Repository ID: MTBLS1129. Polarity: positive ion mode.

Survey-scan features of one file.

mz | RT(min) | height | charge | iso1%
425.188 | 2.73 | 5.7e3 | 1 | 20
735.759 | 2.73 | 5.3e3 | 1 | 51
622.796 | 2.73 | 5.1e3 | 2 | 73
403.211 | 2.73 | 3.9e3 | - | -
735.959 | 2.74 | 9.6e3 | - | -
478.992 | 2.74 | 7.6e3 | - | -
478.239 | 2.74 | 3.0e4 | 1 | 11
478.491 | 2.74 | 2.9e4 | - | -
721.959 | 2.74 | 2.1e4 | - | -
721.754 | 2.74 | 1.5e4 | - | -
637.311 | 2.74 | 1.4e4 | 3 | 87
902.190 | 2.74 | 9.8e3 | - | -
901.941 | 2.74 | 8.7e3 | 2 | 95
721.553 | 2.74 | 8.5e3 | 1 | 42
722.355 | 2.74 | 8.1e3 | - | -
487.726 | 2.74 | 6.1e3 | 2 | 62
487.981 | 2.74 | 5.6e3 | - | -
729.346 | 2.74 | 4.1e3 | - | -
538.785 | 2.75 | 1.8e4 | - | -
721.762 | 2.75 | 1.7e4 | - | -
722.158 | 2.75 | 1.4e4 | - | -
538.529 | 2.75 | 1.3e4 | 2 | 86
901.688 | 2.75 | 3.9e3 | - | -
902.690 | 2.75 | 3.9e3 | - | -
718.373 | 2.75 | 3.8e3 | - | -
415.252 | 2.75 | 1.2e4 | - | -
726.517 | 2.75 | 6.4e3 | - | -
847.255 | 2.75 | 6.4e3 | 2 | 52
539.279 | 2.75 | 5.7e3 | - | -
431.230 | 2.75 | 5.2e3 | - | -
726.663 | 2.75 | 5.2e3 | - | -
431.028 | 2.75 | 4.6e3 | - | -
453.204 | 2.75 | 4.1e3 | - | -
599.389 | 2.76 | 3.5e4 | 1 | 31
300.200 | 2.76 | 1.5e4 | 2 | 34
279.092 | 2.76 | 7.7e3 | - | -
726.508 | 2.76 | 7.5e3 | - | -
726.364 | 2.76 | 7.4e3 | - | -
263.138 | 2.76 | 6.5e3 | - | -
218.977 | 2.76 | 4.4e3 | - | -
